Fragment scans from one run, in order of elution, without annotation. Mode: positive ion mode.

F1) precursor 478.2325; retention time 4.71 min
strong (>30%): 478.2325
medium (5-30%): 239.0988
weak (<5%): 211.0646 269.1939 333.1267 449.7617 458.1368 462.2955 475.3183 476.3253

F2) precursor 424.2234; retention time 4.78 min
strong (>30%): 343.1002 422.1571 424.2178
medium (5-30%): 190.0668 218.0590 229.0670 294.1132 307.1035 309.1988 341.0964

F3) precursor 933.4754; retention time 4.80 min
strong (>30%): 478.2322 479.2339 480.2303
medium (5-30%): 481.2325

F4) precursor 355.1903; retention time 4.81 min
strong (>30%): 355.1891
medium (5-30%): 99.0224 145.1044 152.0546 166.0681 269.0601 282.1270 298.1407 313.1774 325.1800

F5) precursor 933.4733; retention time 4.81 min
strong (>30%): 478.2329 480.2307
medium (5-30%): 479.2359 481.2349
weak (<5%): 482.2308

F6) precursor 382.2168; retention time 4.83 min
strong (>30%): 382.2162
medium (5-30%): 137.0182 168.0489 228.7644 230.1241 242.1150 248.1039 257.1128 281.1716 325.1603

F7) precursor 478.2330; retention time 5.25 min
strong (>30%): 478.2317
weak (<5%): 135.9951 149.0459 177.0312 216.0674 234.1177 247.1049 413.1815 425.4981 475.2726

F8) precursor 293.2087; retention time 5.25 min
strong (>30%): 293.2094
medium (5-30%): 105.0687 135.9997 147.1180 160.1344 175.0085 213.0209 253.2182 275.1981 291.1828

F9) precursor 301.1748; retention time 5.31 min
strong (>30%): 301.1756
medium (5-30%): 137.0968 161.1320 164.0888 175.0953 182.0259 227.1807 257.1597 291.1608 299.1965

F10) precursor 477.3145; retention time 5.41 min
strong (>30%): 477.3130
medium (5-30%): 125.0020 143.0831 148.9876 279.1930 293.2036 396.0314 439.3169 474.2718 475.2593

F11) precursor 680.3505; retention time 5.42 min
strong (>30%): 680.3499
medium (5-30%): 482.2184 581.2812 582.2896
weak (<5%): 367.1641 412.1930 413.2000 466.2343 535.2798 678.3573

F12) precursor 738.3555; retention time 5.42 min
strong (>30%): 738.3556
medium (5-30%): 279.0694 379.2447 524.2327 540.2149 579.2747 639.2789 640.2886 666.3276 736.4929

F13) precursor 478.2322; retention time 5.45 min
strong (>30%): 478.2328
medium (5-30%): 147.1107 203.0798 221.1494 313.6684 348.6675 382.1457 475.2610 475.3205 476.2684

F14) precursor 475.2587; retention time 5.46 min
strong (>30%): 475.2616
medium (5-30%): 140.0683 156.1907 233.1411 279.1892 294.2287 301.1739 340.6656 348.6603 390.9973

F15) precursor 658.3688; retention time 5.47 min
strong (>30%): 197.1155 658.3656
medium (5-30%): 228.0994 345.1681 363.1868 460.2275 541.2930 559.2944 560.3069 655.2406

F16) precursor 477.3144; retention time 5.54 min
strong (>30%): 477.3148
medium (5-30%): 99.0937 121.1031 348.6621 349.1571 375.2112 376.2086 475.2583
weak (<5%): 319.1845 443.0334

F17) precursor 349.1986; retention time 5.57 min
strong (>30%): 349.1995
weak (<5%): 228.1537 272.2940 284.1631 293.2093 303.1999 307.0869 311.1263 329.1437 331.0085

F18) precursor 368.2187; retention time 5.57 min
strong (>30%): 293.2080 368.2188
medium (5-30%): 188.1152 213.0587 232.1302 266.1849 301.1707 321.1432 328.2045 349.1646

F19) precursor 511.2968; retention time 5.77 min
strong (>30%): 511.2990
medium (5-30%): 75.0122 80.9806 105.0715 141.0714 143.0855 336.7000 375.2064 443.9683 471.3087

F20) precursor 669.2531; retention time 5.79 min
strong (>30%): 666.3392 667.3364 669.2549
medium (5-30%): 416.1604 523.1997 535.2177 540.2262 553.2029 568.2302 569.2374

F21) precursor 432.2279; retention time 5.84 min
strong (>30%): 432.2300
medium (5-30%): 105.0716 175.1050 286.1529 294.1299 302.1439 345.1743 368.2229 384.1860 385.1884

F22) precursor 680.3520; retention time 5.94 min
strong (>30%): 680.3514
medium (5-30%): 468.1981
weak (<5%): 268.0938 469.2022 480.2450 482.2123 563.2683 564.2736 581.2814 582.2816

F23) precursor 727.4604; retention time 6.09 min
strong (>30%): 727.4569
medium (5-30%): 152.1503 156.1659 193.1247 233.1503 259.1594 281.1649 664.1442 724.3817 725.3756

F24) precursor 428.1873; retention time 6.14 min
strong (>30%): 425.2336 428.1858
medium (5-30%): 206.1320 226.9498 230.0608 308.1414 323.6772 366.2450 399.2636 410.1758

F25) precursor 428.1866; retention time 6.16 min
strong (>30%): 428.1882
medium (5-30%): 273.0148 286.0907 305.3593 311.2830 323.1507 324.1748 381.2530 410.1753 411.1738

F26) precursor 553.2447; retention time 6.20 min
strong (>30%): 551.3533 553.2413
medium (5-30%): 355.6695 356.1732 421.1938 453.2245 455.2909 506.2721 525.2482 526.2459

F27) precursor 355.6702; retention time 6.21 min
strong (>30%): 355.6698
weak (<5%): 165.0412 180.0337 250.7508 288.0989 297.1005 303.0962 315.1027 333.1111 341.1511

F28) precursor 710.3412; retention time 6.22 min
strong (>30%): 710.3406
weak (<5%): 197.1227 230.1454 356.1767 484.1986 498.1935 611.2682 612.2751 704.4012 708.4964

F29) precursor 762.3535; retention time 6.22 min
strong (>30%): 694.3652 695.3693
medium (5-30%): 321.1205 482.2177 577.2707 595.3022 696.3719 716.3501 760.3280
weak (<5%): 596.3013

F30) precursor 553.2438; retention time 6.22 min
strong (>30%): 551.3555 553.2432
medium (5-30%): 199.0970 355.6686 356.1703 356.6727 454.2218 514.2277 525.2437 551.2637

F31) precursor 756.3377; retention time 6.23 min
strong (>30%): 315.1017 333.1125 514.2220 568.2386 756.3306
medium (5-30%): 287.1069 334.1129 411.1216 429.1382 496.2114

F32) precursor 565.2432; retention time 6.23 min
strong (>30%): 550.2216 565.2442
medium (5-30%): 181.0231 355.6725 422.7070 436.7927 444.0438 521.2165 522.2269 523.2225

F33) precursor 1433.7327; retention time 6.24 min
strong (>30%): 694.3668 695.3706 762.3558
medium (5-30%): 696.3713 716.3475 717.3506 763.3582
weak (<5%): 697.3749 764.3654 1433.7517

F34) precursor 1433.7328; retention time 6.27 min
strong (>30%): 694.3649 695.3689 762.3554
medium (5-30%): 696.3722 716.3531 717.3567 763.3605 764.3552
weak (<5%): 757.3417 1433.7528

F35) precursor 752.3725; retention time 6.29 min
strong (>30%): 752.3700
medium (5-30%): 315.1081 333.1137 429.1436 514.2322 540.2178 541.2191 568.2335 694.3720 709.3849

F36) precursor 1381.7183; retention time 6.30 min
strong (>30%): 710.3410 711.3439
medium (5-30%): 694.3706 712.3419 713.3437
weak (<5%): 282.1504 695.3681 714.3546 715.1334 1299.5548

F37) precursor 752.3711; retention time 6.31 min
strong (>30%): 752.3743
medium (5-30%): 287.1035 315.0994 333.1139 429.1320 496.2057 514.2172 540.2167 568.2349 710.3508

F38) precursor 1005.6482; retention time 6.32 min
strong (>30%): 694.3667 695.3715
medium (5-30%): 696.3722
weak (<5%): 332.3276 334.3354

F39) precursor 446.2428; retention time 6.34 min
strong (>30%): 446.2433
medium (5-30%): 178.0306 205.0673 261.1420 355.6711 375.1990 391.4147 429.2628 443.3262 444.3389

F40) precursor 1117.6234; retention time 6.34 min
strong (>30%): 694.3658 695.3710
medium (5-30%): 696.3704
weak (<5%): 695.4670 697.3705

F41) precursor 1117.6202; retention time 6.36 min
strong (>30%): 694.3655 695.3693
medium (5-30%): 696.3734

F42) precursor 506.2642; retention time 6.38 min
strong (>30%): 506.2627
medium (5-30%): 355.6668
weak (<5%): 150.0973 166.0063 347.6797 348.1719 348.6846 356.1674 356.6758 362.1811

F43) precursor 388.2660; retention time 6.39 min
strong (>30%): 388.2677
medium (5-30%): 117.0719 149.0263 168.0668 289.0993 355.6709 356.1610 371.1716 375.2049 386.2299

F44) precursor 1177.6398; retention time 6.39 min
strong (>30%): 694.3647 695.3707
medium (5-30%): 696.3677
weak (<5%): 496.2812 694.4676 697.3635

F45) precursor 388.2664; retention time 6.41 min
strong (>30%): 388.2677
medium (5-30%): 178.0661 202.1279 232.1149 258.1029 280.1344 344.2170 355.6611 359.2102 386.7192

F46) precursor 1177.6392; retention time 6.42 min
strong (>30%): 694.3635 695.3696
medium (5-30%): 696.3721
weak (<5%): 162.0148 181.0979 452.2509 498.9231 506.2631 535.3804 756.4458

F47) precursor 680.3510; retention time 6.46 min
strong (>30%): 680.3530
medium (5-30%): 468.1996 581.2844
weak (<5%): 183.1016 228.1026 355.6683 382.1808 524.2756 582.2886 635.3543

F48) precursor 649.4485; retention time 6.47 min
strong (>30%): 649.4462
medium (5-30%): 122.9653 143.0830 145.1115 219.0588 261.1561 285.0629 355.0316 478.7697 601.5610

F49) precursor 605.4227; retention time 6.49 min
strong (>30%): 605.4200
medium (5-30%): 145.0995 256.1721 271.2123 371.2256 395.1974 543.2612 544.8954 589.8538 603.7889

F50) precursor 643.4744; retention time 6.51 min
strong (>30%): 643.4739
medium (5-30%): 641.2574
weak (<5%): 146.0937 203.1536 481.4218 568.2280 569.2477 591.4016 641.3735 641.9686

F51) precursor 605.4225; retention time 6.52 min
strong (>30%): 605.4197
medium (5-30%): 122.1016 207.0730 260.1439 286.1662 489.5560 496.1928 496.7782 510.0993 603.4662

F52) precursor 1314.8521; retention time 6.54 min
strong (>30%): 694.3655 695.3654
medium (5-30%): 607.2222 643.4710 696.3701
weak (<5%): 122.0689 156.1111 565.0517 946.7123 1088.0179

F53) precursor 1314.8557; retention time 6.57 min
strong (>30%): 694.3631 695.3682
medium (5-30%): 453.2631 674.5969 695.2758 696.3731 711.3427 797.5077 1054.9547 1151.0300

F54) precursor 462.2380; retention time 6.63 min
strong (>30%): 462.2377
medium (5-30%): 237.1697 241.0785 275.1004 382.3479 407.2434 409.8704 427.3568 451.1680 460.2534

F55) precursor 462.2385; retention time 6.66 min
strong (>30%): 462.2376
medium (5-30%): 460.2598
weak (<5%): 181.9990 217.2508 254.0771 338.1658 339.2170 362.6815 373.1108 447.2534

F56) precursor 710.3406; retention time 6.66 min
strong (>30%): 708.3830 710.3391
medium (5-30%): 482.2153 521.2402 608.3229 644.4907 646.4696 707.4200 707.4942 708.4923

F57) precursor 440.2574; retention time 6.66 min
strong (>30%): 408.2282 409.2377 410.2294 440.2532
medium (5-30%): 120.0823 164.0734 184.0522 406.2480 411.2422 438.2129

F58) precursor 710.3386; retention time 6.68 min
strong (>30%): 708.3824 710.3386
medium (5-30%): 268.0923 312.2642 482.2150 483.2149 494.2587 596.2985 611.2731 707.4924

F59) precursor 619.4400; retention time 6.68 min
strong (>30%): 459.4333 619.4354
medium (5-30%): 109.1012 139.1465 178.0665 405.4056 406.4186 441.4289 460.4426 610.3369

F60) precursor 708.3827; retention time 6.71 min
strong (>30%): 482.2191 708.3828
medium (5-30%): 595.2905
weak (<5%): 368.2253 381.1912 385.1554 483.2175 494.2645 496.2273 609.3138

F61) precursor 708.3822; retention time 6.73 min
strong (>30%): 708.3816
medium (5-30%): 482.2123 483.2128 496.2272
weak (<5%): 268.0966 494.2582 591.3069 595.2949 596.3074 609.3139

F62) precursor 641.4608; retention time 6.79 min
strong (>30%): 641.4611
medium (5-30%): 204.0311 338.9421 376.2352 479.4112 561.3766 565.2574 566.2742 629.1085 639.2758

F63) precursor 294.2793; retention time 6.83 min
strong (>30%): 294.2791
medium (5-30%): 97.0986 141.0876 160.1302 170.1522 175.0792 189.1646 196.1732 207.1776 249.1854

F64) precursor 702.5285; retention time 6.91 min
strong (>30%): 348.2867 377.2293 382.2719
medium (5-30%): 254.1976 349.2921 378.2323 379.2422 383.2726 424.6853
weak (<5%): 247.8562

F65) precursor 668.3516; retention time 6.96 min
strong (>30%): 348.2866 668.3531
medium (5-30%): 228.1014 341.2059 345.2378 349.2930 369.2432 382.2745 456.1959 551.2739

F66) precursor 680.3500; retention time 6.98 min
strong (>30%): 680.3517
medium (5-30%): 348.2866 355.2828 382.2688 383.2771 468.1959 581.2818
weak (<5%): 268.0961 346.2490 678.4721

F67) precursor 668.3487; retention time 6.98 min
strong (>30%): 348.2871
medium (5-30%): 345.2377 346.2348 349.2901 382.2752 456.1921 548.2832 569.2847 668.3508
weak (<5%): 314.1833

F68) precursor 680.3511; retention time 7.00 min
strong (>30%): 680.3521
medium (5-30%): 345.2409 348.2857 468.1993 581.2802
weak (<5%): 382.2719 383.2743 469.2039 470.2039 481.2483

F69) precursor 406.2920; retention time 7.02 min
strong (>30%): 406.2946
medium (5-30%): 123.1155 189.0513 241.1182 279.2426 307.1393 360.8888 386.2955 389.1953 390.2048

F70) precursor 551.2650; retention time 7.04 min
strong (>30%): 551.2628
medium (5-30%): 142.0802 250.1270 279.1628 428.8713 461.1237 462.2451 505.2608 523.2685 524.2657

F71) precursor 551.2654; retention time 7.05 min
strong (>30%): 551.2660
weak (<5%): 115.9698 177.0206 463.2028 494.2488 506.2835 509.9604 523.2581 530.0246 533.2471

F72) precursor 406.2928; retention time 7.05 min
strong (>30%): 406.2938
medium (5-30%): 60.0143 144.0920 167.0674 189.0556 250.2027 310.1886 310.9076 375.1785 391.3519

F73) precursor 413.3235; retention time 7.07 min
strong (>30%): 345.2398 413.3221
medium (5-30%): 159.1221 162.0352 294.9120 322.2069 348.2951 380.0166 380.7386 411.3039

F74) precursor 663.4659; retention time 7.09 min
strong (>30%): 345.2412
medium (5-30%): 102.0779 182.8889 195.0796 311.2585 346.2488 348.2867 349.2876 602.3558 663.4625

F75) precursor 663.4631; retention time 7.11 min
strong (>30%): 345.2386
medium (5-30%): 346.2469 348.2833 369.2401 663.4601
weak (<5%): 341.2097 349.2922 521.2401 642.1146 661.3898

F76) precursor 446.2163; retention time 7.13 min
strong (>30%): 443.3295 446.2144
medium (5-30%): 177.0231 308.1166 383.8518 402.1745 411.2417 439.2375 443.7583 444.3266

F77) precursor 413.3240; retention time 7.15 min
strong (>30%): 413.3225
medium (5-30%): 158.9615 200.1183 258.1798 272.1310 277.0749 322.1677 327.1453 334.6869 338.2538

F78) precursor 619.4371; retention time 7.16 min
strong (>30%): 619.4360
medium (5-30%): 326.2747 329.1716 348.2911 402.1547 444.7443 551.2393 570.2443 616.7740 617.2689

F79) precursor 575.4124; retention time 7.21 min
strong (>30%): 575.4141
medium (5-30%): 176.0500 235.1256 309.2402 373.0956 425.1696 461.1535 480.7927 506.8009 573.3992

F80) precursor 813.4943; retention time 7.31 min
strong (>30%): 813.4926
medium (5-30%): 319.1490 361.2296 413.2216 457.3586 473.2144 596.3166 613.3160 625.3204 665.3450

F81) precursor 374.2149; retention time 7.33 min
strong (>30%): 374.2167
medium (5-30%): 134.9826 143.0771 145.1018 167.0904 216.0848 218.0947 306.9020 324.1720 342.1861

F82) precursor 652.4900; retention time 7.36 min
strong (>30%): 235.1317 337.2339 338.2419
medium (5-30%): 236.1343 319.2219 339.2460 343.2250 361.2399
weak (<5%): 263.1613 649.5801

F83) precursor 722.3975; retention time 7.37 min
strong (>30%): 385.2339 722.3979
medium (5-30%): 219.0988 259.1333 361.2358 362.2422 386.2316 510.2442 511.2489 623.3260

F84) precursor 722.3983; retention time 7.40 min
strong (>30%): 722.3975
medium (5-30%): 361.2351 385.2346 510.2460 605.3206 623.3373
weak (<5%): 219.0992 386.2377 511.2477 606.3194

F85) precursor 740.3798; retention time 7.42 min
strong (>30%): 593.3131 740.3771
medium (5-30%): 401.2150 546.2540 547.2683 573.2450 594.3138 619.2917 737.4933 738.3589

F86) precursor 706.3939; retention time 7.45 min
strong (>30%): 343.2233 546.2603 593.3087 706.3968
medium (5-30%): 344.2278 385.2371 547.2681 573.2458 594.3112 619.2892

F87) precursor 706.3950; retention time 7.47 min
strong (>30%): 547.2688 593.3046 594.3144 706.3937
medium (5-30%): 343.2226 385.2394 546.2579 573.2469 595.3142 619.2863

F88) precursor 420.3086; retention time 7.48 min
strong (>30%): 420.3068
medium (5-30%): 131.0915 160.9122 255.2395 264.1624 336.3346 338.1731 351.2689 362.3973 418.4208

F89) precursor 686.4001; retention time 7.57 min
strong (>30%): 242.1172 445.2910
medium (5-30%): 231.1705 243.1205 332.2035 361.2266 371.2505 372.2590 446.2952 686.3900

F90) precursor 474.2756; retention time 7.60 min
strong (>30%): 471.3680 474.2743
medium (5-30%): 146.0649 272.1014 282.1469 325.7068 337.2316 337.9390 408.3248 432.0633

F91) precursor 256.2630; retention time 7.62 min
strong (>30%): 256.2627
medium (5-30%): 102.0859 137.0928 142.0802 161.1320 167.7910 176.9730 183.1206
weak (<5%): 175.1481 200.2000

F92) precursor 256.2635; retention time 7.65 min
strong (>30%): 256.2627
medium (5-30%): 101.9472 102.0899 109.9041 158.9440 165.9270 192.0751 196.9174 210.1778 216.9254

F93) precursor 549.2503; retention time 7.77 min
strong (>30%): 549.2498
medium (5-30%): 293.1799 299.1975 311.1893 329.2018 420.2309 433.2000 521.2518 522.2548 547.3960

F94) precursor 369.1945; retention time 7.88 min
strong (>30%): 369.1936
medium (5-30%): 235.1329 263.1325 266.1557 281.1451 295.1546 297.1711 313.1711 337.1754 353.2479

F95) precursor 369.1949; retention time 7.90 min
strong (>30%): 369.1946
medium (5-30%): 107.0949 135.0844 263.1329 264.1365 269.1414 281.1409 282.1459 337.1646 367.2297

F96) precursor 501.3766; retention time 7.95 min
strong (>30%): 501.3734
medium (5-30%): 75.9147 227.0996 307.2269 308.2249 350.1767 360.2710 365.2674 377.2203 467.2081

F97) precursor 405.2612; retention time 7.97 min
strong (>30%): 307.2251 405.2610
medium (5-30%): 161.0981 308.2249
weak (<5%): 265.1596 278.2155 287.2411 293.1951 316.0451 364.2903

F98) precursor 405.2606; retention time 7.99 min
strong (>30%): 307.2243 405.2610
medium (5-30%): 308.2262
weak (<5%): 207.0730 241.1960 267.1924 299.2023 307.1636 353.2412 359.1764

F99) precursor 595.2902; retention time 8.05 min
strong (>30%): 307.2231 308.2268 595.2897
medium (5-30%): 148.0754 173.1255 179.0786 309.2260 343.1968 480.2643 508.2342

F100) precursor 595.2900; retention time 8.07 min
strong (>30%): 307.2213 308.2280
medium (5-30%): 197.1727 309.2329 391.7769 434.8103 437.7328 539.2726 567.2750 595.2938

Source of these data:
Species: Cyanobacteria
Mass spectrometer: maXis
Preparation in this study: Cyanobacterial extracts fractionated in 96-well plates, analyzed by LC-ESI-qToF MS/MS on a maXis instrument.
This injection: method: LC-ESI-qToF MS/MS, maXis
Data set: Cyanobacteria
